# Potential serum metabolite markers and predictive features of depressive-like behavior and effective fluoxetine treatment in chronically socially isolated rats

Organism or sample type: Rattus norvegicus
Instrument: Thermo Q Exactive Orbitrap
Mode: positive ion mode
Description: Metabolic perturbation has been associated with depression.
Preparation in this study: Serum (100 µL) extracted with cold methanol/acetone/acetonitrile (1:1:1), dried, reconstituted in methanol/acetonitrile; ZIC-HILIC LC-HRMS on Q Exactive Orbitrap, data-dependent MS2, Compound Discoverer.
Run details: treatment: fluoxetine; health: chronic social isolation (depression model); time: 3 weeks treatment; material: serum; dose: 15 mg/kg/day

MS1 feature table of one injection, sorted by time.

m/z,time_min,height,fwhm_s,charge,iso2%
144.9819,12.36,9.2e5,20,-,-
139.0551,12.36,5.4e5,13,-,-
178.0085,12.36,1.7e5,13,-,-
183.0189,12.36,9.1e4,10,-,-
199.9903,12.36,8.0e4,13,-,-
60.0558,12.41,5.7e5,69,-,-
140.0704,12.41,6.1e4,135,-,-
380.2551,12.41,5.3e4,142,-,-
136.9999,12.41,3.5e4,20,-,-
294.9381,12.41,3.2e4,13,-,-
154.0860,12.41,2.9e4,96,-,-
201.1231,12.41,2.8e4,29,-,-
218.1383,12.41,2.4e4,26,-,-
270.9771,12.47,6.3e4,16,-,-
156.0419,12.47,5.9e4,66,-,-
107.9667,12.47,2.2e4,16,-,-
144.9820,12.52,1.1e6,33,-,-
114.0661,12.52,9.8e5,36,-,-
141.1133,12.52,5.2e5,16,1,-
146.9801,12.52,4.4e5,175,-,-
164.0916,12.52,3.9e5,13,-,-
309.1286,12.52,3.0e5,26,1,-
331.1104,12.52,5.6e4,46,-,-
141.9831,12.52,5.4e4,49,-,-
310.1124,12.52,5.2e4,36,-,-
236.0833,12.52,3.7e4,29,-,-
240.1007,12.52,3.6e4,33,-,-
128.9506,12.52,3.5e4,136,-,-
188.0703,12.52,3.4e4,52,-,-
238.1150,12.52,3.1e4,92,-,-
155.9737,12.52,2.9e4,16,-,-
216.9224,12.52,2.9e4,13,-,-
92.0368,12.52,2.5e4,39,-,-
152.9946,12.52,2.3e4,96,-,-
74.0964,12.58,1.2e6,20,-,-
402.1256,12.58,6.0e5,20,1,-
106.0498,12.58,5.3e5,16,-,-
302.2067,12.58,3.1e5,39,1,-
212.1001,12.58,2.2e5,13,-,-
375.2018,12.58,1.4e5,13,-,-
406.1324,12.58,1.4e5,20,-,-
124.0887,12.58,1.4e5,49,-,-
860.4704,12.58,1.3e5,16,1,-
273.0816,12.58,4.5e4,16,-,-
167.0894,12.58,4.0e4,76,-,-
153.0107,12.58,3.8e4,76,-,-
291.1180,12.58,3.1e4,26,-,-
158.1538,12.58,2.6e4,56,-,-
309.2241,12.58,2.4e4,23,-,-
61.0398,12.63,1.1e6,69,-,-
129.1020,12.63,7.7e5,20,1,-
188.0551,12.63,2.0e5,10,-,-
227.0633,12.63,2.0e5,10,-,-
183.0097,12.63,3.1e4,76,-,-
294.2267,12.63,2.6e4,36,-,-
142.0497,12.69,9.2e4,16,-,-
177.0867,12.69,8.8e4,20,-,-
73.0841,12.69,4.2e4,39,-,-
83.0752,12.69,2.8e4,20,-,-
116.0747,12.69,2.5e4,26,-,-
165.0463,12.69,2.4e4,92,-,-
70.0651,12.74,1.2e6,13,1,-
214.0584,12.74,1.1e6,13,-,-
177.1001,12.74,6.1e5,13,-,-
115.0864,12.74,5.6e5,13,-,-
114.0548,12.74,4.8e5,13,-,-
166.0861,12.74,3.7e5,118,-,-
106.0497,12.74,3.6e5,20,-,-
160.0733,12.74,2.5e5,13,-,-
141.0656,12.74,2.5e5,13,-,-
271.0481,12.74,1.7e5,13,-,-
181.0586,12.74,1.7e5,23,-,-
130.0971,12.74,1.2e5,20,-,-
153.0644,12.74,1.2e5,26,-,-
122.0711,12.74,8.7e4,13,-,-
192.1016,12.74,6.7e4,29,-,-
782.5670,12.74,6.3e4,142,1,-
83.0802,12.74,6.0e4,33,-,-
284.3306,12.74,4.9e4,62,-,-
68.0495,12.74,3.7e4,73,-,-
86.0234,12.74,3.5e4,69,-,-
116.0662,12.74,3.3e4,39,-,-
128.0618,12.74,3.2e4,96,-,-
196.1257,12.74,2.6e4,43,-,-
147.9834,12.74,2.5e4,23,-,-
170.0809,12.74,2.4e4,46,-,-
215.1177,12.74,2.4e4,79,-,-
108.0573,12.74,2.3e4,40,-,-
201.1020,12.74,2.1e4,56,-,-
220.0664,12.80,6.9e5,16,-,-
84.0806,12.80,6.7e5,30,-,-
496.3389,12.80,4.1e5,56,1,-
123.0781,12.80,3.9e5,13,-,-
222.0055,12.80,2.2e5,13,-,-
520.3391,12.80,1.9e5,66,1,-
524.3703,12.80,1.7e5,69,-,-
79.9897,12.80,1.6e5,69,-,-
758.5675,12.80,1.4e5,69,1,-
270.0636,12.80,1.3e5,33,-,-
176.0917,12.80,1.1e5,16,-,-
522.3551,12.80,9.7e4,62,-,-
810.5975,12.80,8.0e4,43,1,-
238.1115,12.80,7.9e4,96,-,-
342.3358,12.80,7.2e4,72,-,-
288.1910,12.80,6.8e4,30,-,-
760.5783,12.80,6.0e4,26,-,-
143.0813,12.80,5.9e4,95,-,-
115.0694,12.80,5.3e4,112,-,-
212.0948,12.80,4.8e4,23,-,-
256.1749,12.80,4.6e4,30,-,-
109.0759,12.80,4.5e4,82,-,-
200.1278,12.80,4.1e4,66,-,-
366.3356,12.80,3.8e4,62,-,-
155.0812,12.80,3.4e4,122,-,-
120.0904,12.80,3.3e4,46,-,-
96.0573,12.80,3.0e4,86,-,-
780.5476,12.80,2.9e4,30,-,-
153.1020,12.80,2.9e4,33,-,-
129.0738,12.80,2.8e4,112,-,-
368.4241,12.80,2.7e4,59,-,-
152.1069,12.80,2.7e4,29,-,-
254.0936,12.80,2.6e4,96,-,-
205.0969,12.80,2.6e4,56,-,-
242.0752,12.80,2.5e4,102,-,-
151.0307,12.80,2.5e4,36,-,-
74.0964,12.85,1.3e6,23,-,-
79.0290,12.85,3.2e5,264,-,-
288.0741,12.85,1.5e5,30,-,-
286.1391,12.85,1.4e5,16,-,-
228.1704,12.85,1.0e5,13,-,-
786.5987,12.85,6.9e4,49,-,-
191.0660,12.85,6.4e4,20,-,-
145.9852,12.85,4.7e4,149,-,-
288.0535,12.85,4.5e4,16,-,-
83.0444,12.85,2.8e4,46,-,-
197.1282,12.85,2.4e4,82,-,-
401.1734,12.91,1.7e5,13,-,-
651.2437,12.91,7.4e4,16,-,-
274.0915,12.91,5.7e4,20,-,-
454.1543,12.91,4.4e4,16,-,-
656.2003,12.91,4.3e4,16,-,-
189.0730,12.91,3.8e4,82,-,-
156.1017,12.91,2.8e4,102,-,-
270.0999,12.96,5.0e5,10,-,-
266.1592,12.96,2.5e5,16,-,-
175.0711,12.96,1.8e5,13,-,-
89.0684,12.96,1.6e5,10,-,-
834.8872,12.96,8.5e4,16,2,-
320.1631,12.96,6.0e4,16,-,-
292.1019,12.96,5.4e4,16,-,-
250.0914,12.96,2.9e4,23,-,-
329.3236,12.96,2.0e4,60,-,-
216.0628,13.02,1.4e6,13,-,-
403.2291,13.02,1.3e6,13,1,-
76.0393,13.02,4.9e5,16,-,-
146.0809,13.02,4.6e5,103,-,-
305.1448,13.02,3.7e5,10,-,-
320.0822,13.02,1.5e5,13,-,-
180.0863,13.02,1.2e5,26,-,-
268.1021,13.02,4.4e4,23,-,-
168.0652,13.02,3.2e4,63,-,-
238.0820,13.02,2.8e4,33,-,-
406.3282,13.02,2.7e4,26,-,-
138.0660,13.02,2.1e4,43,-,-
89.0425,13.02,1.9e4,33,-,-
144.9819,13.07,1.0e6,30,-,-
235.0921,13.07,5.8e5,13,-,-
298.1003,13.07,4.3e5,13,-,-
342.0640,13.07,9.0e4,13,-,-
240.1337,13.07,6.1e4,13,-,-
81.0422,13.07,4.3e4,43,-,-
118.1225,13.07,3.6e4,105,-,-
220.0815,13.07,3.4e4,40,-,-
121.0646,13.07,2.4e4,23,-,-
77.0700,13.07,2.0e4,60,-,-
215.1024,13.12,1.2e5,13,-,-
169.9770,13.12,6.4e4,46,-,-
186.9808,13.12,5.9e4,46,-,-
201.9906,13.12,3.7e4,56,-,-
243.0951,13.12,3.6e4,30,-,-
155.9736,13.12,3.3e4,43,-,-
100.0721,13.12,2.9e4,26,-,-
138.1024,13.12,2.8e4,13,-,-
160.0755,13.12,2.6e4,56,-,-
150.0135,13.12,2.0e4,26,-,-
295.0952,13.24,7.8e4,13,-,-
260.1235,13.24,2.4e4,13,-,-
60.0558,13.29,5.1e5,13,-,-
76.0393,13.29,3.8e5,33,-,-
171.1125,13.29,1.4e5,13,-,-
135.0026,13.29,1.4e5,66,-,-
270.9770,13.29,5.3e4,43,-,-
209.9458,13.29,4.3e4,40,-,-
80.9479,13.29,3.9e4,53,-,-
181.0081,13.29,3.1e4,40,-,-
294.2268,13.29,2.6e4,53,-,-
226.1643,13.29,2.5e4,76,-,-
198.0039,13.29,2.4e4,56,-,-
74.0964,13.35,1.4e6,36,-,-
84.0806,13.35,6.3e5,40,-,-
169.0969,13.35,6.2e5,23,1,-
141.1132,13.35,4.7e5,30,-,-
152.0704,13.35,4.6e5,27,1,-
246.0943,13.35,2.0e5,23,-,-
134.0598,13.35,9.5e4,23,-,-
184.1442,13.35,9.1e4,13,-,-
206.1019,13.35,7.3e4,23,-,-
667.2386,13.35,5.9e4,20,-,-
83.0399,13.35,5.4e4,89,-,-
354.9310,13.35,5.1e4,30,-,-
338.1550,13.35,5.1e4,17,-,-
371.3145,13.35,3.6e4,102,-,-
188.0916,13.35,3.4e4,86,-,-
100.0789,13.35,3.0e4,43,-,-
111.0439,13.35,2.2e4,20,-,-
145.0493,13.35,1.9e4,36,-,-
79.0428,13.35,1.9e4,27,-,-
288.1911,13.40,3.5e5,17,1,-
224.1125,13.40,1.6e5,23,-,-
124.0887,13.40,1.3e5,33,-,-
222.0676,13.40,3.5e4,102,-,-
290.0862,13.40,3.0e4,17,-,-
178.9905,13.40,2.1e4,27,-,-
72.0444,13.40,2.0e4,50,-,-
698.3399,13.46,1.9e5,13,2,-
238.1545,13.46,1.9e5,10,-,-
668.3341,13.46,1.3e5,13,2,-
243.1446,13.46,8.3e4,17,-,-
151.0864,13.46,5.7e4,46,-,-
88.0505,13.46,4.9e4,102,-,-
393.2967,13.46,4.8e4,69,-,-
195.9933,13.46,2.8e4,53,-,-
180.1018,13.46,2.8e4,86,-,-
216.9224,13.46,2.7e4,40,-,-
254.1494,13.46,2.7e4,17,-,-
413.2652,13.46,2.6e4,53,-,-
83.0414,13.46,2.4e4,20,-,-
218.1383,13.46,2.3e4,53,-,-
105.0698,13.46,2.2e4,30,-,-
112.1119,13.46,2.2e4,33,-,-
140.1067,13.46,2.1e4,53,-,-
582.2923,13.51,7.0e5,20,2,-
83.0578,13.51,4.6e5,50,-,-
266.1592,13.51,3.0e5,13,-,-
227.1385,13.51,1.3e5,13,-,-
238.0890,13.51,8.0e4,40,-,-
81.0472,13.51,4.8e4,43,-,-
191.0399,13.51,3.8e4,30,-,-
132.9870,13.51,2.0e4,43,-,-
222.1486,13.51,2.0e4,46,-,-
632.8159,13.57,1.6e6,17,2,-
643.8057,13.57,4.5e4,13,-,-
474.2550,13.62,4.6e4,23,-,-
777.3741,13.68,4.0e5,16,2,-
107.9667,13.68,4.0e4,53,-,-
542.3205,13.68,1.8e4,26,-,-
260.0524,13.73,1.7e5,10,-,-
163.0711,13.73,3.7e4,20,-,-
100.0790,13.73,2.1e4,16,-,-
144.9819,13.79,7.6e5,30,-,-
182.0921,13.79,1.2e5,13,-,-
328.3201,13.79,8.2e4,592,-,-
250.1772,13.79,5.4e4,105,-,-
100.0391,13.79,3.9e4,264,-,-
124.0585,13.79,3.3e4,102,-,-
150.0549,13.79,3.0e4,99,-,-
124.0886,13.84,1.4e5,33,-,-
245.1855,13.90,1.3e6,13,-,-
258.1210,13.90,7.4e5,20,-,-
130.1588,13.90,4.9e5,151,-,-
82.0480,13.90,3.2e5,192,-,-
98.9837,13.90,2.1e5,17,-,-
258.1359,13.90,1.8e5,17,-,-
83.0683,13.90,1.0e5,60,-,-
238.0864,13.90,8.5e4,83,-,-
305.1236,13.90,7.6e4,33,-,-
83.0802,13.90,5.9e4,23,-,-
83.0463,13.90,5.8e4,23,-,-
239.0966,13.90,5.8e4,60,-,-
115.0538,13.90,3.1e4,43,-,-
296.0650,13.95,1.6e6,17,1,7
124.9993,13.95,1.0e6,13,-,-
221.0180,13.95,9.0e5,20,1,-
64.5263,13.95,7.3e5,17,-,-
84.0806,13.95,6.9e5,30,-,-
665.7443,13.95,6.2e5,13,1,-
537.6949,13.95,4.4e5,13,-,-
553.1673,13.95,4.4e5,17,-,-
166.0260,13.95,3.4e5,17,-,-
76.0392,13.95,3.2e5,40,-,-
140.0104,13.95,2.6e5,17,-,-
571.1867,13.95,1.9e5,13,2,-
317.1577,13.95,1.5e5,20,-,-
358.1119,13.95,1.5e5,13,-,-
284.1057,13.95,1.5e5,17,-,-
71.0722,13.95,1.2e5,17,-,-
443.5873,13.95,1.2e5,17,-,-
70.0216,13.95,7.6e4,17,-,-
64.7771,13.95,7.4e4,17,-,-
142.1224,13.95,7.1e4,139,-,-
216.1226,13.95,5.9e4,146,-,-
443.6041,13.95,4.7e4,17,-,-
242.1023,13.95,4.5e4,36,-,-
180.0653,13.95,3.9e4,241,-,-
77.0911,13.95,3.7e4,40,-,-
210.1120,13.95,3.5e4,33,-,-
149.0707,13.95,3.5e4,43,-,-
71.0127,13.95,2.5e4,83,-,-
83.0577,14.01,6.3e5,26,-,-
605.1810,14.01,4.4e5,20,1,-
102.0660,14.01,4.1e5,36,-,-
408.6426,14.01,3.8e5,17,2,-
60.0446,14.01,2.5e5,43,-,-
185.1281,14.01,1.8e5,17,-,-
258.1399,14.01,1.4e5,17,-,-
213.1595,14.01,1.3e5,13,-,-
542.1712,14.01,1.3e5,13,-,-
442.6360,14.01,1.1e5,17,-,-
258.0677,14.01,1.1e5,17,-,-
141.1019,14.01,8.3e4,23,-,-
83.0687,14.01,8.1e4,20,-,-
622.1709,14.01,4.2e4,23,-,-
178.0860,14.01,3.9e4,73,-,-
673.1677,14.01,3.6e4,20,-,-
113.9632,14.01,2.9e4,27,-,-
196.0035,14.01,2.7e4,63,-,-
197.0004,14.06,8.0e5,17,-,-
154.9899,14.06,5.4e5,37,-,-
224.0113,14.06,4.5e5,13,-,-
138.9951,14.06,3.8e5,56,-,-
348.0785,14.06,3.2e5,27,-,-
358.0339,14.06,2.4e5,20,-,-
180.0215,14.06,1.9e5,17,-,-
139.9876,14.06,1.8e5,83,-,-
196.0164,14.06,1.5e5,27,-,-
180.9893,14.06,1.3e5,20,-,-
141.9580,14.06,1.1e5,43,-,-
226.0117,14.06,8.2e4,37,-,-
285.0682,14.06,7.4e4,13,-,-
200.9961,14.06,5.9e4,23,-,-
157.0056,14.06,5.8e4,23,-,-
83.0808,14.06,5.6e4,63,-,-
238.0269,14.06,5.5e4,17,-,-
195.0052,14.06,4.4e4,53,-,-
83.0726,14.06,4.1e4,30,-,-
128.0816,14.06,3.2e4,126,-,-
83.0438,14.06,2.9e4,66,-,-
167.0813,14.06,2.3e4,50,-,-
74.0963,14.12,1.3e6,20,-,-
86.0962,14.12,5.2e5,145,-,-
231.1698,14.12,3.9e5,17,-,-
392.1048,14.12,6.7e4,23,-,-
147.1125,14.12,5.1e4,23,-,-
174.1122,14.12,3.6e4,56,-,-
61.0398,14.17,1.2e6,132,-,-
221.1103,14.17,1.1e6,234,1,-
114.0660,14.17,7.8e5,27,-,-
84.0806,14.17,6.4e5,17,-,-
120.0653,14.17,4.1e5,50,-,-
154.0496,14.17,5.2e4,86,-,-
365.0688,14.17,4.1e4,13,-,-
173.1282,14.17,3.9e4,33,-,-
121.0839,14.17,3.2e4,66,-,-
86.0234,14.17,2.3e4,112,-,-
228.0973,14.17,1.9e4,17,-,-
74.0600,14.23,5.3e5,99,-,-
161.1282,14.23,2.7e5,20,-,-
83.0522,14.23,7.5e4,43,-,-
107.9667,14.23,4.1e4,63,-,-
160.0754,14.23,2.8e4,102,-,-
133.0632,14.23,2.7e4,162,-,-
82.0652,14.23,2.1e4,23,-,-
141.1132,14.29,4.3e5,17,-,-
135.0026,14.29,1.3e5,76,-,-
244.1651,14.29,1.1e5,13,-,-
239.0690,14.29,1.1e5,13,-,-
229.1654,14.29,7.5e4,13,-,-
115.0864,14.29,6.8e4,23,-,-
713.8422,14.29,5.5e4,20,2,-
351.1576,14.29,4.5e4,17,-,-
270.9771,14.29,4.3e4,43,-,-
88.0504,14.29,4.2e4,152,-,-
777.8743,14.29,2.3e4,13,-,-
368.4239,14.29,2.1e4,79,-,-
242.0751,14.29,2.0e4,132,-,-
118.0818,14.29,1.9e4,17,-,-
144.0653,14.34,9.6e4,175,-,-
169.9770,14.34,6.0e4,33,-,-
209.9457,14.34,4.1e4,36,-,-
201.9906,14.34,3.4e4,92,-,-
122.0598,14.34,2.4e4,46,-,-
342.3355,14.34,2.3e4,109,-,-
213.9826,14.34,1.9e4,33,-,-
273.0926,14.39,5.2e4,13,-,-
136.0480,14.39,2.4e4,43,-,-
256.1749,14.39,2.0e4,63,-,-
329.3235,14.39,1.9e4,43,-,-
74.0964,14.45,1.4e6,20,-,-
229.1291,14.45,7.7e5,17,1,-
60.0558,14.45,4.4e5,33,-,-
